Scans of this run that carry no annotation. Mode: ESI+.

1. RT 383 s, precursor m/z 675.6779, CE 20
Peak & m/z (Th) & int \\
1 & 57.034 & 122 \\
2 & 59.050 & 999 \\
3 & 71.064 & 473 \\
4 & 71.068 & 148 \\
5 & 71.071 & 67 \\
6 & 87.045 & 100 \\
7 & 89.060 & 49 \\
8 & 99.081 & 92 \\
9 & 101.096 & 114 \\
10 & 108.086 & 90 \\
11 & 115.075 & 206 \\
12 & 117.091 & 678 \\
13 & 118.094 & 101 \\
14 & 133.085 & 52 \\
15 & 137.107 & 48 \\
16 & 157.123 & 37 \\
17 & 166.128 & 39 \\
18 & 175.133 & 373 \\
19 & 176.137 & 42 \\
20 & 184.073 & 87 \\
21 & 233.174 & 280 \\
22 & 234.178 & 39 \\
23 & 262.195 & 37 \\
24 & 291.216 & 67 \\
25 & 349.258 & 58 \\
26 & 383.653 & 31 \\
27 & 503.451 & 34 \\

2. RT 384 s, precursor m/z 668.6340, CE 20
Peak & m/z (Th) & int \\
1 & 57.034 & 133 \\
2 & 59.050 & 778 \\
3 & 64.061 & 54 \\
4 & 87.045 & 131 \\
5 & 101.097 & 94 \\
6 & 115.076 & 164 \\
7 & 117.092 & 421 \\
8 & 133.087 & 74 \\
9 & 157.122 & 55 \\
10 & 175.133 & 206 \\
11 & 199.133 & 159 \\
12 & 215.128 & 99 \\
13 & 233.175 & 164 \\
14 & 283.263 & 871 \\
15 & 291.218 & 53 \\
16 & 311.294 & 999 \\
17 & 336.718 & 63 \\
18 & 369.301 & 79 \\
19 & 555.550 & 61 \\
20 & 595.535 & 59 \\

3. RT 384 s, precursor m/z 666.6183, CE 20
Peak & m/z (Th) & int \\
1 & 57.035 & 62 \\
2 & 59.050 & 563 \\
3 & 87.045 & 52 \\
4 & 101.097 & 35 \\
5 & 115.076 & 80 \\
6 & 117.091 & 327 \\
7 & 118.095 & 47 \\
8 & 157.123 & 34 \\
9 & 175.133 & 200 \\
10 & 176.137 & 34 \\
11 & 233.175 & 111 \\
12 & 496.270 & 98 \\
13 & 497.273 & 329 \\
14 & 498.275 & 378 \\
15 & 552.330 & 132 \\
16 & 553.335 & 621 \\
17 & 554.252 & 39 \\
18 & 554.338 & 999 \\
19 & 609.397 & 243 \\
20 & 610.401 & 907 \\

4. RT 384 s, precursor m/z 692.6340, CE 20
Peak & m/z (Th) & int \\
1 & 51.964 & 48 \\
2 & 57.035 & 112 \\
3 & 57.071 & 51 \\
4 & 59.050 & 999 \\
5 & 60.053 & 57 \\
6 & 66.047 & 49 \\
7 & 73.029 & 175 \\
8 & 87.045 & 177 \\
9 & 89.060 & 89 \\
10 & 99.081 & 116 \\
11 & 101.097 & 98 \\
12 & 115.076 & 176 \\
13 & 115.087 & 117 \\
14 & 117.091 & 592 \\
15 & 123.023 & 49 \\
16 & 133.086 & 138 \\
17 & 155.071 & 47 \\
18 & 157.123 & 88 \\
19 & 175.133 & 342 \\
20 & 204.155 & 51 \\
21 & 205.107 & 52 \\
22 & 210.787 & 51 \\
23 & 227.201 & 64 \\
24 & 233.174 & 315 \\
25 & 255.231 & 53 \\
26 & 261.280 & 51 \\
27 & 269.249 & 65 \\
28 & 331.174 & 47 \\
29 & 378.322 & 72 \\
30 & 551.503 & 193 \\
31 & 657.505 & 134 \\

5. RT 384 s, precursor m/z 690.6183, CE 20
Peak & m/z (Th) & int \\
1 & 57.034 & 161 \\
2 & 59.050 & 999 \\
3 & 73.029 & 128 \\
4 & 87.045 & 132 \\
5 & 89.060 & 103 \\
6 & 99.081 & 89 \\
7 & 101.097 & 137 \\
8 & 108.086 & 118 \\
9 & 115.076 & 173 \\
10 & 117.091 & 500 \\
11 & 129.102 & 66 \\
12 & 133.086 & 76 \\
13 & 142.068 & 43 \\
14 & 157.122 & 70 \\
15 & 166.127 & 71 \\
16 & 171.138 & 107 \\
17 & 175.133 & 282 \\
18 & 184.073 & 142 \\
19 & 233.176 & 229 \\
20 & 238.969 & 50 \\
21 & 291.215 & 94 \\
22 & 339.288 & 154 \\
23 & 349.255 & 56 \\
24 & 373.082 & 65 \\
25 & 391.259 & 74 \\
26 & 394.352 & 61 \\
27 & 549.486 & 269 \\
28 & 575.501 & 63 \\
29 & 655.511 & 261 \\

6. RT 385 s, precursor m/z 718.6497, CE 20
Peak & m/z (Th) & int \\
1 & 57.034 & 198 \\
2 & 59.050 & 999 \\
3 & 60.053 & 37 \\
4 & 81.070 & 36 \\
5 & 87.045 & 135 \\
6 & 89.060 & 30 \\
7 & 99.081 & 97 \\
8 & 101.097 & 141 \\
9 & 108.086 & 101 \\
10 & 115.076 & 218 \\
11 & 117.091 & 564 \\
12 & 118.094 & 48 \\
13 & 137.107 & 54 \\
14 & 157.122 & 103 \\
15 & 166.128 & 52 \\
16 & 175.133 & 333 \\
17 & 176.137 & 31 \\
18 & 184.073 & 377 \\
19 & 185.077 & 31 \\
20 & 195.148 & 38 \\
21 & 204.154 & 40 \\
22 & 224.169 & 57 \\
23 & 233.175 & 272 \\
24 & 234.178 & 35 \\
25 & 262.195 & 45 \\
26 & 291.216 & 67 \\
27 & 407.299 & 46 \\
28 & 577.517 & 343 \\

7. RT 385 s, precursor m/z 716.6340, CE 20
Peak & m/z (Th) & int \\
1 & 57.034 & 64 \\
2 & 59.050 & 445 \\
3 & 63.942 & 31 \\
4 & 63.945 & 54 \\
5 & 87.045 & 65 \\
6 & 89.060 & 57 \\
7 & 101.060 & 306 \\
8 & 101.096 & 43 \\
9 & 115.076 & 80 \\
10 & 117.091 & 245 \\
11 & 124.080 & 31 \\
12 & 133.086 & 71 \\
13 & 159.138 & 31 \\
14 & 168.108 & 33 \\
15 & 175.133 & 133 \\
16 & 184.073 & 31 \\
17 & 233.174 & 122 \\
18 & 291.217 & 46 \\
19 & 349.259 & 30 \\
20 & 407.300 & 35 \\
21 & 575.503 & 999 \\

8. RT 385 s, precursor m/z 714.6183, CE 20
Peak & m/z (Th) & int \\
1 & 57.034 & 175 \\
2 & 59.050 & 999 \\
3 & 73.029 & 61 \\
4 & 87.045 & 117 \\
5 & 99.081 & 97 \\
6 & 101.061 & 149 \\
7 & 101.097 & 126 \\
8 & 108.019 & 78 \\
9 & 108.072 & 63 \\
10 & 108.086 & 116 \\
11 & 115.076 & 168 \\
12 & 117.091 & 582 \\
13 & 128.152 & 72 \\
14 & 143.122 & 79 \\
15 & 150.994 & 68 \\
16 & 157.123 & 118 \\
17 & 175.133 & 346 \\
18 & 184.073 & 174 \\
19 & 197.017 & 79 \\
20 & 203.958 & 70 \\
21 & 233.175 & 302 \\
22 & 276.159 & 81 \\
23 & 277.330 & 78 \\
24 & 337.704 & 84 \\
25 & 562.541 & 76 \\

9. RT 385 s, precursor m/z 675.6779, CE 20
Peak & m/z (Th) & int \\
1 & 57.034 & 148 \\
2 & 59.050 & 999 \\
3 & 60.053 & 50 \\
4 & 87.045 & 108 \\
5 & 99.081 & 49 \\
6 & 101.097 & 85 \\
7 & 108.086 & 54 \\
8 & 115.076 & 176 \\
9 & 117.091 & 624 \\
10 & 157.123 & 60 \\
11 & 166.128 & 43 \\
12 & 175.133 & 313 \\
13 & 176.137 & 48 \\
14 & 184.073 & 70 \\
15 & 190.120 & 36 \\
16 & 233.175 & 267 \\
17 & 291.216 & 46 \\
18 & 349.257 & 45 \\
19 & 382.461 & 36 \\
20 & 407.299 & 40 \\
21 & 449.480 & 35 \\
22 & 507.263 & 33 \\
23 & 563.328 & 489 \\
24 & 619.393 & 629 \\

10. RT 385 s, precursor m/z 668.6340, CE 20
Peak & m/z (Th) & int \\
1 & 57.034 & 126 \\
2 & 59.050 & 750 \\
3 & 71.061 & 129 \\
4 & 71.066 & 999 \\
5 & 87.045 & 149 \\
6 & 101.097 & 70 \\
7 & 115.076 & 137 \\
8 & 117.091 & 453 \\
9 & 165.876 & 53 \\
10 & 175.133 & 260 \\
11 & 185.853 & 73 \\
12 & 199.133 & 185 \\
13 & 215.127 & 97 \\
14 & 233.175 & 123 \\
15 & 271.201 & 52 \\
16 & 283.263 & 667 \\
17 & 311.295 & 723 \\
18 & 409.328 & 59 \\
19 & 434.056 & 59 \\
20 & 478.181 & 63 \\
21 & 500.001 & 61 \\
22 & 563.505 & 74 \\

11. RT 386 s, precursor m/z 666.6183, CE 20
Peak & m/z (Th) & int \\
1 & 57.034 & 70 \\
2 & 59.050 & 590 \\
3 & 87.045 & 47 \\
4 & 99.081 & 46 \\
5 & 101.096 & 34 \\
6 & 115.076 & 71 \\
7 & 117.091 & 357 \\
8 & 175.133 & 188 \\
9 & 233.175 & 118 \\
10 & 466.389 & 31 \\
11 & 496.268 & 124 \\
12 & 497.272 & 353 \\
13 & 498.275 & 316 \\
14 & 552.331 & 97 \\
15 & 553.335 & 588 \\
16 & 554.338 & 975 \\
17 & 609.398 & 283 \\
18 & 610.401 & 999 \\

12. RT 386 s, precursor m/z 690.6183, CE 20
Peak & m/z (Th) & int \\
1 & 57.034 & 175 \\
2 & 59.050 & 999 \\
3 & 73.029 & 63 \\
4 & 87.045 & 127 \\
5 & 99.081 & 89 \\
6 & 101.097 & 160 \\
7 & 108.086 & 112 \\
8 & 115.076 & 258 \\
9 & 117.091 & 619 \\
10 & 129.102 & 50 \\
11 & 133.086 & 110 \\
12 & 137.106 & 73 \\
13 & 171.138 & 163 \\
14 & 175.133 & 357 \\
15 & 177.112 & 74 \\
16 & 184.073 & 195 \\
17 & 233.175 & 200 \\
18 & 339.290 & 82 \\
19 & 355.713 & 54 \\
20 & 393.352 & 88 \\
21 & 394.353 & 63 \\
22 & 549.487 & 184 \\
23 & 607.165 & 62 \\
24 & 655.504 & 174 \\

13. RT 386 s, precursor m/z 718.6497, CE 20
Peak & m/z (Th) & int \\
1 & 57.034 & 201 \\
2 & 59.050 & 999 \\
3 & 60.054 & 38 \\
4 & 81.071 & 33 \\
5 & 87.045 & 93 \\
6 & 99.081 & 102 \\
7 & 101.096 & 118 \\
8 & 108.086 & 72 \\
9 & 115.076 & 230 \\
10 & 117.091 & 590 \\
11 & 118.094 & 47 \\
12 & 137.107 & 43 \\
13 & 157.123 & 91 \\
14 & 159.138 & 43 \\
15 & 166.128 & 49 \\
16 & 173.118 & 31 \\
17 & 175.133 & 340 \\
18 & 176.136 & 36 \\
19 & 184.073 & 362 \\
20 & 204.155 & 39 \\
21 & 233.175 & 248 \\
22 & 262.196 & 31 \\
23 & 291.217 & 58 \\
24 & 349.259 & 33 \\
25 & 577.516 & 333 \\

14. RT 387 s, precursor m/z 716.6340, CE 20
Peak & m/z (Th) & int \\
1 & 57.035 & 37 \\
2 & 59.050 & 308 \\
3 & 63.945 & 50 \\
4 & 87.045 & 33 \\
5 & 89.060 & 35 \\
6 & 101.060 & 281 \\
7 & 101.096 & 40 \\
8 & 115.076 & 66 \\
9 & 117.091 & 192 \\
10 & 131.088 & 34 \\
11 & 133.086 & 55 \\
12 & 157.123 & 32 \\
13 & 175.133 & 118 \\
14 & 177.112 & 39 \\
15 & 184.073 & 42 \\
16 & 233.175 & 83 \\
17 & 291.216 & 38 \\
18 & 575.503 & 999 \\

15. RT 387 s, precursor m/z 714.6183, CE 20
Peak & m/z (Th) & int \\
1 & 50.075 & 69 \\
2 & 57.034 & 247 \\
3 & 59.050 & 999 \\
4 & 87.045 & 209 \\
5 & 89.060 & 101 \\
6 & 101.060 & 129 \\
7 & 101.097 & 161 \\
8 & 115.076 & 197 \\
9 & 117.091 & 565 \\
10 & 133.086 & 87 \\
11 & 162.868 & 85 \\
12 & 165.162 & 72 \\
13 & 175.133 & 253 \\
14 & 184.073 & 239 \\
15 & 233.175 & 110 \\
16 & 283.261 & 104 \\
17 & 291.218 & 85 \\

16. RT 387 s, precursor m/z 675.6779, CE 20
Peak & m/z (Th) & int \\
1 & 57.034 & 67 \\
2 & 59.050 & 400 \\
3 & 87.045 & 31 \\
4 & 99.081 & 42 \\
5 & 101.096 & 45 \\
6 & 108.086 & 38 \\
7 & 115.076 & 88 \\
8 & 117.091 & 300 \\
9 & 157.122 & 35 \\
10 & 175.132 & 147 \\
11 & 184.073 & 35 \\
12 & 233.175 & 100 \\
13 & 291.216 & 47 \\
14 & 507.265 & 73 \\
15 & 563.328 & 677 \\
16 & 619.391 & 999 \\

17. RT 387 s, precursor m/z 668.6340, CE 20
Peak & m/z (Th) & int \\
1 & 57.034 & 138 \\
2 & 59.050 & 999 \\
3 & 72.069 & 71 \\
4 & 87.045 & 193 \\
5 & 101.097 & 90 \\
6 & 108.086 & 78 \\
7 & 111.116 & 69 \\
8 & 115.076 & 303 \\
9 & 117.091 & 465 \\
10 & 149.922 & 69 \\
11 & 157.122 & 72 \\
12 & 175.132 & 251 \\
13 & 186.076 & 72 \\
14 & 199.133 & 281 \\
15 & 215.128 & 167 \\
16 & 233.175 & 265 \\
17 & 283.263 & 783 \\
18 & 291.216 & 102 \\
19 & 311.295 & 872 \\
20 & 498.771 & 73 \\

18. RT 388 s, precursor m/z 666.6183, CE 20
Peak & m/z (Th) & int \\
1 & 57.034 & 75 \\
2 & 59.050 & 569 \\
3 & 71.066 & 252 \\
4 & 87.045 & 45 \\
5 & 99.081 & 45 \\
6 & 101.097 & 37 \\
7 & 108.086 & 41 \\
8 & 115.076 & 77 \\
9 & 117.091 & 340 \\
10 & 175.133 & 188 \\
11 & 233.175 & 118 \\
12 & 291.216 & 53 \\
13 & 466.389 & 34 \\
14 & 496.270 & 130 \\
15 & 497.273 & 327 \\
16 & 498.276 & 312 \\
17 & 552.332 & 134 \\
18 & 553.250 & 35 \\
19 & 553.335 & 594 \\
20 & 554.338 & 900 \\
21 & 609.397 & 293 \\
22 & 610.401 & 999 \\

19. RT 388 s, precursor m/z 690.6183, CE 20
Peak & m/z (Th) & int \\
1 & 57.034 & 185 \\
2 & 59.050 & 999 \\
3 & 68.025 & 41 \\
4 & 73.030 & 65 \\
5 & 75.012 & 47 \\
6 & 85.888 & 41 \\
7 & 87.045 & 127 \\
8 & 89.060 & 72 \\
9 & 98.097 & 49 \\
10 & 99.081 & 130 \\
11 & 101.096 & 54 \\
12 & 102.068 & 53 \\
13 & 108.086 & 92 \\
14 & 115.075 & 213 \\
15 & 117.091 & 621 \\
16 & 133.086 & 75 \\
17 & 146.093 & 73 \\
18 & 157.123 & 105 \\
19 & 171.138 & 185 \\
20 & 175.133 & 371 \\
21 & 177.113 & 70 \\
22 & 184.073 & 139 \\
23 & 204.154 & 54 \\
24 & 215.164 & 54 \\
25 & 233.174 & 197 \\
26 & 291.216 & 95 \\
27 & 295.970 & 55 \\
28 & 339.292 & 61 \\
29 & 394.350 & 90 \\
30 & 515.443 & 50 \\
31 & 549.486 & 137 \\
32 & 575.501 & 84 \\

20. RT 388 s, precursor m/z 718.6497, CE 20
Peak & m/z (Th) & int \\
1 & 57.034 & 206 \\
2 & 59.050 & 999 \\
3 & 60.053 & 33 \\
4 & 81.071 & 32 \\
5 & 87.045 & 108 \\
6 & 99.081 & 92 \\
7 & 101.097 & 89 \\
8 & 108.086 & 80 \\
9 & 115.076 & 228 \\
10 & 117.091 & 512 \\
11 & 118.095 & 35 \\
12 & 137.107 & 40 \\
13 & 157.122 & 71 \\
14 & 166.128 & 58 \\
15 & 175.133 & 363 \\
16 & 176.136 & 42 \\
17 & 184.073 & 370 \\
18 & 195.148 & 36 \\
19 & 204.154 & 47 \\
20 & 233.175 & 244 \\
21 & 234.178 & 38 \\
22 & 262.196 & 35 \\
23 & 291.217 & 80 \\
24 & 349.259 & 36 \\
25 & 407.299 & 41 \\
26 & 577.518 & 413 \\

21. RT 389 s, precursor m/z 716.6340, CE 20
Peak & m/z (Th) & int \\
1 & 57.034 & 42 \\
2 & 59.050 & 299 \\
3 & 63.945 & 50 \\
4 & 87.045 & 48 \\
5 & 89.061 & 51 \\
6 & 99.081 & 36 \\
7 & 101.060 & 222 \\
8 & 101.097 & 35 \\
9 & 115.076 & 38 \\
10 & 117.091 & 182 \\
11 & 133.086 & 58 \\
12 & 175.133 & 75 \\
13 & 177.112 & 36 \\
14 & 233.175 & 77 \\
15 & 575.503 & 999 \\

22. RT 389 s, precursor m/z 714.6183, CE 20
Peak & m/z (Th) & int \\
1 & 57.034 & 179 \\
2 & 59.050 & 999 \\
3 & 73.029 & 107 \\
4 & 74.881 & 90 \\
5 & 87.045 & 110 \\
6 & 88.065 & 70 \\
7 & 89.061 & 76 \\
8 & 93.878 & 90 \\
9 & 99.081 & 105 \\
10 & 101.077 & 79 \\
11 & 115.076 & 168 \\
12 & 117.091 & 627 \\
13 & 157.122 & 126 \\
14 & 175.133 & 297 \\
15 & 184.073 & 247 \\
16 & 233.176 & 226 \\
17 & 291.216 & 138 \\
18 & 448.147 & 90 \\
19 & 633.094 & 90 \\

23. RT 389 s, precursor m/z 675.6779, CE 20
Peak & m/z (Th) & int \\
1 & 57.034 & 45 \\
2 & 59.050 & 315 \\
3 & 101.097 & 34 \\
4 & 115.076 & 47 \\
5 & 117.091 & 170 \\
6 & 175.133 & 115 \\
7 & 233.175 & 63 \\
8 & 413.223 & 32 \\
9 & 507.267 & 75 \\
10 & 563.328 & 839 \\
11 & 619.391 & 999 \\

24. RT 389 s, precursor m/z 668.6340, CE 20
Peak & m/z (Th) & int \\
1 & 57.034 & 221 \\
2 & 59.050 & 999 \\
3 & 87.044 & 159 \\
4 & 89.989 & 78 \\
5 & 99.080 & 182 \\
6 & 99.117 & 85 \\
7 & 115.076 & 206 \\
8 & 117.091 & 594 \\
9 & 141.863 & 79 \\
10 & 157.123 & 82 \\
11 & 175.133 & 295 \\
12 & 199.133 & 263 \\
13 & 233.174 & 334 \\
14 & 283.263 & 675 \\
15 & 311.294 & 811 \\

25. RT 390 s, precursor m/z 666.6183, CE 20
Peak & m/z (Th) & int \\
1 & 57.034 & 68 \\
2 & 59.050 & 430 \\
3 & 101.097 & 32 \\
4 & 115.076 & 79 \\
5 & 117.091 & 268 \\
6 & 175.133 & 127 \\
7 & 233.174 & 100 \\
8 & 291.218 & 31 \\
9 & 496.268 & 114 \\
10 & 497.272 & 345 \\
11 & 498.275 & 328 \\
12 & 552.330 & 129 \\
13 & 553.336 & 563 \\
14 & 554.338 & 999 \\
15 & 609.398 & 258 \\
16 & 610.401 & 929 \\

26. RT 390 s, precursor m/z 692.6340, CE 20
Peak & m/z (Th) & int \\
1 & 56.082 & 52 \\
2 & 57.034 & 152 \\
3 & 59.050 & 999 \\
4 & 60.977 & 45 \\
5 & 70.981 & 49 \\
6 & 71.064 & 628 \\
7 & 71.068 & 291 \\
8 & 71.071 & 136 \\
9 & 73.029 & 164 \\
10 & 87.045 & 169 \\
11 & 89.060 & 75 \\
12 & 99.081 & 63 \\
13 & 101.097 & 85 \\
14 & 108.086 & 68 \\
15 & 115.076 & 187 \\
16 & 117.091 & 567 \\
17 & 131.071 & 49 \\
18 & 133.086 & 154 \\
19 & 137.107 & 60 \\
20 & 138.157 & 54 \\
21 & 175.133 & 208 \\
22 & 177.113 & 100 \\
23 & 184.073 & 60 \\
24 & 205.108 & 67 \\
25 & 233.174 & 243 \\
26 & 283.263 & 78 \\
27 & 291.217 & 100 \\
28 & 393.258 & 50 \\
29 & 398.197 & 56 \\
30 & 551.503 & 282 \\
31 & 619.390 & 231 \\
32 & 675.461 & 116 \\

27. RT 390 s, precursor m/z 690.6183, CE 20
Peak & m/z (Th) & int \\
1 & 54.957 & 43 \\
2 & 57.035 & 181 \\
3 & 59.050 & 999 \\
4 & 87.045 & 110 \\
5 & 92.084 & 50 \\
6 & 99.081 & 66 \\
7 & 101.097 & 90 \\
8 & 102.068 & 57 \\
9 & 108.086 & 97 \\
10 & 115.076 & 138 \\
11 & 117.091 & 453 \\
12 & 129.102 & 57 \\
13 & 133.086 & 124 \\
14 & 137.107 & 51 \\
15 & 147.049 & 50 \\
16 & 159.140 & 41 \\
17 & 164.920 & 39 \\
18 & 166.127 & 48 \\
19 & 171.138 & 115 \\
20 & 175.133 & 328 \\
21 & 177.113 & 40 \\
22 & 184.074 & 138 \\
23 & 233.174 & 242 \\
24 & 246.949 & 43 \\
25 & 248.038 & 45 \\
26 & 291.217 & 123 \\
27 & 349.255 & 44 \\
28 & 532.247 & 44 \\
29 & 549.491 & 121 \\
30 & 575.506 & 71 \\

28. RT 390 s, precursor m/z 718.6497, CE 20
Peak & m/z (Th) & int \\
1 & 57.034 & 215 \\
2 & 59.050 & 999 \\
3 & 60.053 & 47 \\
4 & 87.045 & 108 \\
5 & 99.081 & 91 \\
6 & 101.097 & 95 \\
7 & 108.086 & 94 \\
8 & 115.076 & 252 \\
9 & 117.091 & 483 \\
10 & 118.094 & 49 \\
11 & 133.086 & 44 \\
12 & 137.107 & 61 \\
13 & 157.123 & 81 \\
14 & 159.138 & 40 \\
15 & 166.127 & 52 \\
16 & 175.133 & 320 \\
17 & 184.073 & 392 \\
18 & 185.077 & 49 \\
19 & 195.149 & 48 \\
20 & 233.175 & 253 \\
21 & 291.216 & 78 \\
22 & 349.260 & 54 \\
23 & 577.518 & 380 \\

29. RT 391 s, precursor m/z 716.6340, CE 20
Peak & m/z (Th) & int \\
1 & 57.034 & 51 \\
2 & 59.050 & 352 \\
3 & 63.942 & 38 \\
4 & 63.945 & 32 \\
5 & 87.045 & 38 \\
6 & 89.060 & 49 \\
7 & 101.060 & 289 \\
8 & 101.096 & 33 \\
9 & 115.076 & 52 \\
10 & 117.091 & 206 \\
11 & 133.086 & 70 \\
12 & 175.132 & 118 \\
13 & 177.112 & 40 \\
14 & 233.175 & 81 \\
15 & 575.503 & 999 \\

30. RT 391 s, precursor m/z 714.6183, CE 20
Peak & m/z (Th) & int \\
1 & 57.034 & 187 \\
2 & 59.050 & 999 \\
3 & 73.013 & 79 \\
4 & 87.045 & 149 \\
5 & 89.060 & 85 \\
6 & 99.081 & 97 \\
7 & 101.060 & 169 \\
8 & 101.097 & 90 \\
9 & 108.086 & 109 \\
10 & 115.076 & 218 \\
11 & 116.079 & 73 \\
12 & 117.091 & 615 \\
13 & 155.071 & 76 \\
14 & 157.122 & 128 \\
15 & 175.133 & 308 \\
16 & 184.073 & 196 \\
17 & 233.175 & 252 \\
18 & 291.218 & 96 \\

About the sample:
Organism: Homo sapiens
Instrument: Thermo Q Exactive Plus Orbitrap
Clinical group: lean
Material: adipose tissue
Sample: depot location: Subcutaneous
Dataset: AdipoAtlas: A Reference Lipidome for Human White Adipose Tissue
